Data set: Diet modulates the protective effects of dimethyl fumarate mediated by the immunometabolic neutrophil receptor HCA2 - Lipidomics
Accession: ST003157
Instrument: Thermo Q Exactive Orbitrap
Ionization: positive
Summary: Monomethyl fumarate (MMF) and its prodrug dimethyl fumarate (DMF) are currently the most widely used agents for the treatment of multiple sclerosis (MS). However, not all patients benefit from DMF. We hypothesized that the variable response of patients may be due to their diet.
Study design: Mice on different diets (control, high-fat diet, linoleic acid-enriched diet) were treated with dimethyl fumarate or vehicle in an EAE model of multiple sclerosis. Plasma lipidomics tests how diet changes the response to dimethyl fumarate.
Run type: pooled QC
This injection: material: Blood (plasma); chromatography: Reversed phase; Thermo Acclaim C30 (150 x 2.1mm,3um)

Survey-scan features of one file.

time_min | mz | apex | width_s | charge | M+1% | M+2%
22.05 | 968.901 | 1.8e6 | 20 | 1 | 75 | -
22.05 | 1965.795 | 1.7e6 | 12 | 1 | 57 | -
22.05 | 904.871 | 1.5e6 | 12 | - | - | -
22.05 | 714.619 | 1.0e6 | 31 | 1 | 69 | -
22.05 | 657.638 | 9.0e5 | 17 | - | - | -
22.05 | 1297.163 | 7.3e5 | 14 | - | - | -
22.10 | 948.897 | 6.9e6 | 15 | 1 | 64 | -
22.10 | 645.619 | 4.2e6 | 15 | 1 | 40 | -
22.10 | 860.844 | 2.7e6 | 12 | 1 | 61 | -
22.10 | 834.829 | 2.7e6 | 9 | 1 | 59 | -
22.10 | 1195.127 | 2.6e6 | 9 | 1 | 92 | 42
22.10 | 397.383 | 2.6e6 | 12 | - | - | -
22.10 | 881.758 | 1.3e6 | 23 | - | - | -
22.10 | 886.861 | 1.2e6 | 12 | - | - | -
22.10 | 839.785 | 1.1e6 | 12 | - | - | -
22.10 | 865.800 | 1.1e6 | 12 | 1 | 50 | -
22.10 | 1322.175 | 8.1e5 | 12 | - | - | -
22.10 | 907.775 | 6.0e5 | 26 | 1 | 69 | -
22.10 | 1991.816 | 6.0e5 | 12 | - | - | -
22.10 | 973.857 | 5.9e5 | 12 | - | - | -
22.10 | 563.577 | 4.2e5 | 12 | - | - | -
22.16 | 918.887 | 1.2e7 | 15 | 1 | 68 | -
22.16 | 944.903 | 1.0e7 | 15 | 1 | 67 | -
22.16 | 974.912 | 5.8e6 | 15 | 1 | 67 | -
22.16 | 949.858 | 4.5e6 | 15 | 1 | 65 | -
22.16 | 922.881 | 4.2e6 | 15 | 1 | 61 | 18
22.16 | 970.918 | 3.1e6 | 15 | - | - | -
22.16 | 1000.927 | 2.9e6 | 15 | 1 | 80 | -
22.16 | 875.845 | 2.0e6 | 17 | - | - | -
22.16 | 808.813 | 1.4e6 | 12 | - | - | -
22.16 | 953.852 | 1.2e6 | 12 | - | - | -
22.16 | 979.867 | 1.1e6 | 15 | 1 | 75 | -
22.16 | 927.877 | 9.7e5 | 12 | 1 | 74 | -
22.16 | 901.859 | 9.5e5 | 20 | - | - | -
22.16 | 605.552 | 8.6e5 | 12 | - | - | -
22.16 | 927.835 | 8.0e5 | 15 | - | - | -
22.16 | 928.836 | 8.0e5 | 15 | - | - | -
22.20 | 897.827 | 1.3e7 | 12 | 1 | 67 | 20
22.20 | 923.843 | 8.7e6 | 15 | 1 | 66 | -
22.20 | 866.856 | 8.2e6 | 11 | 1 | 63 | 19
